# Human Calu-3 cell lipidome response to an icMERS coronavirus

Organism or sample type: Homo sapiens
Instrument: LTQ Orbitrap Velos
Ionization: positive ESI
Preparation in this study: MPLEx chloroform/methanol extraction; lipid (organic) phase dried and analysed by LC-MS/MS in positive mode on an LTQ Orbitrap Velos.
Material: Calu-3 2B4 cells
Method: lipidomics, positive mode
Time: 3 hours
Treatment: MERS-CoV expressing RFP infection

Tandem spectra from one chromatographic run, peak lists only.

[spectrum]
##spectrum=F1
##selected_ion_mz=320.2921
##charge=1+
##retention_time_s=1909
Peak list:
302.2441[100%]; 303.1379[72%];
260.1406[24%]; 234.9495[19%];
260.9970[15%]; 206.2407[15%];
238.9067[15%]; 264.3250[14%];
284.2445[11%]; 220.2048[9%];
263.1060[9%]; 123.0211[8%];
278.2241[8%]; 152.0612[8%];
211.0605[8%]; 81.1033[7%];
236.2797[7%]; 222.2304[6%];
192.0370[6%]; 179.1318[6%];
274.0904[6%]; 164.0236[6%];
110.0603[6%]; 262.1228[6%];
247.2426[5%]; 259.1228[5%];
218.0385[4%]; 148.0058[4%];
156.0152[4%]; 279.1079[4%];
94.9855[4%]

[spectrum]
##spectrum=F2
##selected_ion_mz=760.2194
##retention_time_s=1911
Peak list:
183.9776[100%]; 505.1692[39%];
281.0171[23%]; 431.1791[19%];
503.1483[15%]; 283.1168[15%];
504.1860[13%]; 429.1589[12%];
742.6545[11%]; 430.1805[10%];
743.5359[10%]; 282.1046[9%];
341.0356[7%]; 675.2352[4%]

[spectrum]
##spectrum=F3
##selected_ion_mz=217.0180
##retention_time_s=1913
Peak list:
173.1357[100%]; 199.1262[89%];
155.0937[80%]; 157.0927[41%];
175.2102[18%]; 147.0641[15%];
158.0676[10%]; 111.0270[9%];
161.1734[9%]; 133.1698[8%];
129.0852[7%]; 129.9991[5%]

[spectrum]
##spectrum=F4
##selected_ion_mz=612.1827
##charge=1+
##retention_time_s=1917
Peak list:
357.0677[100%]; 355.0701[64%];
356.0703[36%]; 221.0844[36%];
149.0448[21%]; 285.0097[19%];
402.9825[17%]; 281.0515[17%];
223.0808[14%]; 287.0065[13%];
283.0488[12%]; 299.0618[12%];
417.0343[11%]; 222.0852[11%];
266.9988[10%]; 301.0594[10%];
239.0952[9%]; 282.0520[8%];
268.9956[8%]; 286.0104[8%];
147.0656[7%]; 420.9951[7%];
401.9832[6%]; 400.9829[5%];
300.0612[4%]; 241.0916[4%];
151.0423[4%]

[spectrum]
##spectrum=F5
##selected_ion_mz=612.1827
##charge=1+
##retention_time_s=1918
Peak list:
357.0919[100%]; 355.1036[52%];
356.1043[37%]; 579.1277[7%];
595.4026[5%]; 373.2015[5%];
283.0711[4%]

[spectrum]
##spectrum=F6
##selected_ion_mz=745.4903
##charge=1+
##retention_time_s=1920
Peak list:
219.1745[100%]; 184.0733[60%];
193.1017[16%]; 117.0698[11%];
128.9533[8%]; 163.1128[8%];
204.1405[7%]; 665.0251[7%];
129.0226[6%]; 115.0532[6%];
603.4520[6%]; 280.2126[6%];
164.9219[6%]; 213.9066[6%];
277.8749[6%]; 687.7534[6%];
162.9755[6%]; 488.5473[6%];
102.8627[6%]; 427.9229[5%];
128.1661[5%]

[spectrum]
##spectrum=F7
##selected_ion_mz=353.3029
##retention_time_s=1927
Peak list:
335.3488[100%]; 336.3410[15%];
165.2016[13%]; 297.2599[11%];
191.1736[11%]; 295.3192[10%];
233.1510[6%]; 265.2552[5%];
179.1186[5%]; 269.3231[4%];
338.9315[4%]; 81.0718[4%];
293.0821[4%]

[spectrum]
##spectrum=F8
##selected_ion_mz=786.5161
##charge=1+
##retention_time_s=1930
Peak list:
183.9847[100%]; 601.6223[52%];
769.5824[22%]; 743.4426[17%];
768.4903[14%]; 757.2846[13%];
701.1989[12%]; 723.8311[12%];
683.2036[11%]; 727.5698[11%];
474.4305[11%]; 755.3580[10%];
463.5516[10%]; 686.6782[9%];
429.3375[8%]; 221.1946[8%];
653.0563[7%]; 189.2442[7%];
716.6968[7%]; 511.4402[7%];
567.6274[7%]; 725.9315[7%];
625.8293[7%]; 431.1249[6%];
659.5615[6%]; 742.4913[6%];
728.5795[6%]; 729.6096[6%];
544.4427[6%]; 236.1299[6%];
184.8285[5%]; 546.3486[5%];
418.4161[5%]; 498.3215[5%];
741.7338[5%]; 699.5482[5%]

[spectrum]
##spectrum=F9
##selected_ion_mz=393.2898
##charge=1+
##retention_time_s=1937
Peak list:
149.0233[100%]; 150.0267[93%];
151.0279[46%]; 219.1752[8%];
335.3300[7%]; 167.0334[7%];
168.0369[7%]; 128.9536[7%];
169.0375[5%]

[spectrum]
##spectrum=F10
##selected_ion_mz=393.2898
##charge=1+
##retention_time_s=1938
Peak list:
281.1259[100%]; 148.9762[80%];
280.1650[69%]; 149.9178[67%];
375.2698[48%]; 150.8918[46%];
113.0139[26%]; 279.1407[19%];
376.2918[16%]; 167.9382[16%];
114.1239[15%]; 168.9599[14%];
263.1425[14%]; 166.9577[11%];
262.1847[8%]; 335.3999[8%];
261.0708[7%]; 333.3020[7%];
115.0697[4%]

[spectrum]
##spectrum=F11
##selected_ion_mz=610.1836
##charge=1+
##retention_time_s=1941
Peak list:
355.0700[100%]; 221.0844[30%];
281.0512[20%]; 285.0097[20%];
400.9845[14%]; 149.0448[14%];
299.0618[14%]; 266.9990[10%];
415.0369[10%]; 239.0950[9%];
147.0656[4%]; 418.9950[4%]

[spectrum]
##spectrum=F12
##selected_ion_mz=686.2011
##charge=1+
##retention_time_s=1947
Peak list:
343.0156[100%]; 341.0176[94%];
149.0449[93%]; 221.0844[80%];
361.0259[77%]; 359.0282[67%];
225.0433[49%]; 342.0176[48%];
285.0095[42%]; 355.0699[35%];
360.0291[34%]; 357.0676[30%];
147.0658[27%]; 281.0517[26%];
223.0799[24%]; 239.0947[23%];
402.9827[23%]; 287.0070[22%];
222.0856[20%]; 299.0614[20%];
356.0702[19%]; 283.0493[18%];
267.0000[18%]; 207.0321[17%];
227.0395[16%]; 286.0114[13%];
151.0420[11%]; 301.0582[11%];
282.0504[10%]; 400.9849[9%];
209.0290[9%]; 150.0444[9%];
268.9977[8%]; 267.9998[8%];
326.9855[8%]; 420.9941[8%]

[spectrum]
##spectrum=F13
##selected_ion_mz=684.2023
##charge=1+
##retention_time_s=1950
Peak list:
341.0175[100%]; 359.0285[72%];
355.0699[65%]; 221.0843[46%];
429.0884[39%]; 225.0431[27%];
149.0448[26%]; 281.0512[20%];
285.0097[16%]; 400.9847[16%];
239.0950[13%]; 299.0615[12%];
266.9987[9%]; 207.0323[9%];
147.0657[8%]; 475.0030[7%];
223.0635[6%]

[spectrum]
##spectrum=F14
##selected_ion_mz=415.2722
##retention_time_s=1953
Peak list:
415.2720[100%]; 302.1443[34%];
301.1408[14%]; 303.1470[12%];
189.0157[5%]; 190.0191[3%];
171.0054[3%]; 172.0087[2%]

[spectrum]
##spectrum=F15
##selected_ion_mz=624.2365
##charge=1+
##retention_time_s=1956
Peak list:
221.0843[100%]; 225.0430[73%];
149.0448[48%]; 281.0513[37%];
239.0949[35%]; 207.0323[27%];
299.0610[22%]; 147.0653[13%];
295.1032[8%]; 209.0113[7%];
539.3297[6%]; 355.0707[6%];
167.0554[5%]

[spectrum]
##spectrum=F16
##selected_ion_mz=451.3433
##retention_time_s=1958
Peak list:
433.3676[100%]; 434.3136[23%];
333.2974[21%]; 415.5101[13%];
391.3656[12%]; 377.3034[11%];
363.3829[10%]; 407.1126[8%];
366.9514[8%]; 323.1814[7%];
395.2066[7%]; 207.1378[7%];
393.3187[7%]; 137.0253[7%];
435.1834[6%]; 375.2426[6%];
443.4093[6%]; 389.3620[6%];
392.3242[6%]; 109.1347[6%];
339.2391[6%]; 244.9442[5%];
409.2682[5%]; 384.3459[5%];
349.2637[5%]; 394.0748[5%];
329.3411[5%]; 379.7727[5%];
335.3327[5%]; 388.0302[5%];
180.1498[4%]; 366.2444[4%];
344.1364[4%]; 122.9867[4%]

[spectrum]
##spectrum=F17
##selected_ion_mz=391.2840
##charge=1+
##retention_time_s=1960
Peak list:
148.9225[100%]; 279.0857[97%];
113.0828[31%]; 166.9144[21%];
261.0122[16%]; 70.9983[12%]

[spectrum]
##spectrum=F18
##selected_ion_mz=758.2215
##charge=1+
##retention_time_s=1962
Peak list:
184.0734[100%]; 281.0512[65%];
299.0619[44%]; 341.0180[43%];
149.0448[40%]; 415.0369[35%];
359.0287[33%]; 355.0703[30%];
221.0844[29%]; 225.0437[15%];
429.0864[12%]; 239.0955[12%];
147.0656[9%]; 285.0086[8%];
344.9769[6%]; 207.0327[5%];
326.9654[5%]

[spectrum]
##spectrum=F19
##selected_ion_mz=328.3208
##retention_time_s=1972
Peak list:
298.3217[100%]; 310.3120[98%];
311.3564[32%]; 253.0479[31%];
250.9717[23%]; 299.3135[14%];
268.3141[12%]; 71.9642[11%];
292.0643[10%]; 254.1766[10%];
252.0958[9%]; 175.0203[8%];
177.1740[8%]; 226.2029[8%];
286.2658[8%]; 293.2620[7%];
283.2271[7%]; 240.2194[6%];
255.1320[6%]; 142.0601[6%];
184.1251[5%]; 290.9790[4%];
155.9940[4%]

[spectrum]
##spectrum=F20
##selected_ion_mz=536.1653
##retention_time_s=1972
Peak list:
281.0510[100%]; 299.0617[77%];
149.0448[55%]; 415.0363[38%];
104.1067[35%]; 147.0655[22%];
344.9762[18%]; 326.9656[17%];
184.0734[17%]; 221.0842[15%];
240.0997[15%]; 341.0181[13%];
223.0637[11%]; 359.0283[10%];
181.0262[10%]; 167.0551[8%];
225.0418[5%]

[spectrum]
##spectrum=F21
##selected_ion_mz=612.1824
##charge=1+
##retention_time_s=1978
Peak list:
357.0673[100%]; 355.0699[64%];
356.0702[39%]; 221.0843[37%];
149.0447[22%]; 285.0096[19%];
402.9819[18%]; 281.0506[16%];
223.0810[15%]; 287.0068[14%];
283.0480[13%]; 299.0609[13%];
239.0948[12%]; 417.0348[11%];
266.9985[11%]; 301.0589[10%];
286.0101[9%]; 222.0847[9%];
268.9959[8%]; 282.0518[7%];
401.9854[6%]; 147.0656[6%];
300.0625[6%]; 400.9843[6%];
420.9938[5%]; 241.0911[5%]

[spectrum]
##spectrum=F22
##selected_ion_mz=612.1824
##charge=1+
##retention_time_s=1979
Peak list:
357.1257[100%]; 355.1185[56%];
356.1278[40%]; 595.1261[8%];
579.1639[7%]; 373.1224[6%];
221.0767[4%]; 283.0486[4%]

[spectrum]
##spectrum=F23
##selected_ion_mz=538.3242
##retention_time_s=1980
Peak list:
538.3243[100%]; 104.1068[100%];
477.2716[59%]; 167.9797[55%];
184.0733[26%]; 495.2813[14%];
124.9998[6%]; 149.0452[4%];
281.0513[4%]; 283.0486[4%]

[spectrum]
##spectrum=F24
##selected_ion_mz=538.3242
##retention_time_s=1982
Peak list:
477.3473[100%]; 521.0946[53%];
167.9738[15%]; 505.1120[15%];
478.3901[6%]; 283.1562[4%];
281.0335[4%]

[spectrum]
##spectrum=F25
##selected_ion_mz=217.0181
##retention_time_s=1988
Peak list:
172.9994[100%]; 155.0204[83%];
199.0943[71%]; 157.0854[63%];
133.0574[15%]; 85.0805[14%];
175.0854[12%]; 158.0056[12%];
111.1137[10%]; 176.0807[10%];
113.9352[6%]; 108.9864[5%];
59.0030[5%]; 189.2215[4%];
161.0591[4%]

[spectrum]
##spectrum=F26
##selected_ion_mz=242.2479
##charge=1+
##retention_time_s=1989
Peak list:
224.1426[100%]; 225.1193[47%];
182.0403[41%]; 200.0724[40%];
173.0670[22%]; 189.1854[20%];
185.1374[19%]; 184.1249[11%];
168.1011[11%]; 201.0060[10%];
197.1784[9%]; 100.0740[8%];
198.9887[8%]; 95.1279[7%];
175.8203[7%]; 102.1315[6%];
88.0396[6%]; 137.0649[6%];
159.0642[5%]; 227.2217[5%];
128.0520[5%]; 154.0418[4%];
112.0269[4%]; 212.1562[4%];
169.0092[4%]

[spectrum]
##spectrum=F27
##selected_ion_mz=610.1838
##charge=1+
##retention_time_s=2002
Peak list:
355.0701[100%]; 221.0844[31%];
285.0097[21%]; 281.0512[19%];
400.9846[15%]; 149.0449[14%];
299.0618[13%]; 266.9991[11%];
415.0369[11%]; 239.0951[10%];
418.9952[4%]; 147.0656[4%]

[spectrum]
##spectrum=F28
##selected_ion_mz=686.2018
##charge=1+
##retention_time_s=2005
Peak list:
343.0156[100%]; 341.0177[89%];
361.0264[67%]; 221.0845[62%];
359.0284[60%]; 342.0180[54%];
357.0677[54%]; 355.0705[53%];
431.0872[53%]; 149.0449[47%];
225.0434[46%]; 360.0290[36%];
356.0710[30%]; 281.0517[22%];
429.0886[20%]; 285.0100[19%];
223.0799[19%]; 239.0955[19%];
430.0900[19%]; 402.9830[18%];
222.0852[16%]; 299.0609[14%];
147.0659[13%]; 226.0435[11%];
227.0401[11%]; 477.0036[10%];
207.0328[10%]; 283.0495[10%];
287.0074[9%]; 400.9858[9%];
266.9988[9%]; 301.0598[9%];
401.9874[7%]; 286.0087[7%];
268.9968[6%]; 241.0913[6%]

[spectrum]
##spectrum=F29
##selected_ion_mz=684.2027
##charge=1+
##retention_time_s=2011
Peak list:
341.0174[100%]; 359.0283[77%];
355.0700[68%]; 221.0843[44%];
429.0882[42%]; 225.0430[28%];
149.0448[26%]; 281.0512[18%];
285.0097[17%]; 239.0950[15%];
400.9842[15%]; 299.0613[12%];
266.9990[9%]; 207.0325[9%];
147.0656[9%]; 475.0028[8%];
223.0636[7%]; 418.9953[5%]

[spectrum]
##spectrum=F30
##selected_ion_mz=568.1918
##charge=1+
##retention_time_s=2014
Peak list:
519.1444[100%]; 371.1158[48%];
550.5157[12%]; 518.1359[7%];
551.3921[7%]

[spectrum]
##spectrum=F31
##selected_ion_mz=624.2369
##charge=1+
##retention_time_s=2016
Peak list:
221.0844[100%]; 225.0429[73%];
149.0449[43%]; 281.0514[32%];
239.0950[27%]; 207.0325[25%];
299.0616[22%]; 147.0654[13%];
295.1029[11%]; 355.0683[5%];
209.0112[5%]; 167.0556[4%];
285.0107[4%]

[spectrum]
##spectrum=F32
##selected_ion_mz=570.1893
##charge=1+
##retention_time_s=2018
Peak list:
521.1582[100%]; 552.5740[28%];
553.5873[23%]; 509.4733[14%];
373.1652[13%]; 371.1652[12%];
551.3746[12%]; 562.0240[8%];
372.1437[6%]; 527.3608[5%];
485.7765[5%]

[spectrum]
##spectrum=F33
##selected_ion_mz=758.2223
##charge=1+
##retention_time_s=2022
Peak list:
184.0735[100%]; 281.0511[62%];
341.0176[44%]; 299.0619[40%];
415.0373[37%]; 149.0449[35%];
359.0285[30%]; 355.0704[28%];
221.0847[26%]; 225.0426[16%];
239.0955[10%]; 285.0094[9%];
344.9781[9%]; 429.0872[9%];
147.0656[9%]; 207.0321[8%];
326.9654[7%]; 167.0561[5%]

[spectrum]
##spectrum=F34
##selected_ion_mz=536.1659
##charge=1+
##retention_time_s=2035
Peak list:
281.0512[100%]; 299.0617[77%];
149.0448[53%]; 415.0364[44%];
147.0656[20%]; 344.9769[20%];
326.9659[17%]; 341.0180[15%];
221.0844[12%]; 223.0637[10%];
359.0286[8%]; 104.1068[8%];
167.0554[6%]; 184.0719[5%];
239.0951[5%]

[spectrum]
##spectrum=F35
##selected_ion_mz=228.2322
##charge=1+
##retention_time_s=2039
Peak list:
210.1331[100%]; 211.0928[86%];
128.1032[48%]; 186.1962[32%];
182.1576[30%]; 193.2014[23%];
102.0413[14%]; 184.1823[13%];
196.1259[12%]; 184.9403[12%];
170.0737[12%]; 169.1652[11%];
114.0322[11%]; 151.8486[10%];
200.1182[9%]; 204.9554[7%];
167.9366[7%]; 125.1620[6%];
128.9466[5%]; 105.1107[5%];
174.9457[5%]; 149.1836[4%];
165.9790[4%]; 97.9652[4%]

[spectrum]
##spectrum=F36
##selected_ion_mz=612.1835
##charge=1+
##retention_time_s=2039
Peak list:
357.0676[100%]; 355.0702[65%];
356.0709[37%]; 221.0844[33%];
149.0449[20%]; 285.0099[19%];
281.0515[19%]; 402.9824[18%];
223.0810[16%]; 287.0068[14%];
283.0484[13%]; 417.0349[12%];
266.9988[11%]; 299.0623[11%];
301.0594[11%]; 222.0846[10%];
239.0954[10%]; 268.9963[8%];
282.0521[7%]; 147.0655[7%];
286.0098[6%]; 241.0916[6%];
346.9747[6%]; 400.9844[5%];
267.9991[5%]; 151.0417[5%];
300.0636[5%]; 420.9942[4%];
415.0374[4%]; 401.9859[4%]

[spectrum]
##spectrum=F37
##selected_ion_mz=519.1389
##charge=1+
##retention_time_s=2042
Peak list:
503.1386[100%]; 281.1003[69%];
501.6128[55%]; 461.3687[16%];
299.0816[13%]; 473.5329[11%];
458.4736[8%]; 460.4911[8%];
500.7150[8%]; 484.4817[5%];
447.4853[5%]; 445.3833[5%];
385.2836[4%]; 419.3194[4%];
475.2215[4%]

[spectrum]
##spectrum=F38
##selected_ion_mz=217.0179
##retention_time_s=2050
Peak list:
199.1220[100%]; 155.0884[89%];
173.0050[70%]; 157.1039[57%];
158.1366[17%]; 129.0182[16%];
110.9758[14%]; 159.1484[13%];
114.1531[11%]; 114.9502[10%];
188.1866[10%]; 129.9919[9%];
156.0153[6%]; 174.9365[5%];
145.0831[5%]; 183.1701[5%];
161.0744[4%]

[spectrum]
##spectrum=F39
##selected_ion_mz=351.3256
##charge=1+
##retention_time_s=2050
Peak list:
123.1169[100%]; 137.1324[93%];
109.1010[90%]; 183.1379[76%];
95.0852[67%]; 333.3146[62%];
351.3219[53%]; 179.1792[47%];
165.1635[46%]; 151.1481[42%];
111.1168[39%]; 207.1745[33%];
97.1011[28%]; 165.1272[28%];
113.0594[26%]; 221.1905[24%];
315.3042[21%]; 225.1837[20%];
151.1118[20%]; 221.2255[19%];
128.9538[19%]; 179.1438[19%];
249.2223[18%]; 141.0915[18%];
267.2300[18%]; 135.1177[18%];
207.2099[17%]; 189.1637[17%];
163.1475[16%]; 193.1587[16%];
123.0797[15%]; 149.1320[14%];
121.1015[13%]; 211.1688[13%];
137.0964[13%]; 107.0855[12%]

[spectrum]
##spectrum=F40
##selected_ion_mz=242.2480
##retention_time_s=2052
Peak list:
224.1332[100%]; 225.0823[76%];
102.0534[34%]; 156.9719[25%];
139.1220[25%]; 207.1783[21%];
197.0961[20%]; 200.9992[19%];
169.1720[19%]; 135.0476[17%];
183.9979[17%]; 182.0474[17%];
184.8781[15%]; 209.1781[14%];
97.9341[10%]; 210.1862[10%];
183.0747[9%]; 144.8526[9%];
109.0061[8%]; 172.2050[8%];
158.1947[8%]; 130.1468[7%];
116.0098[6%]; 94.9782[5%];
82.1045[5%]; 180.9449[4%]
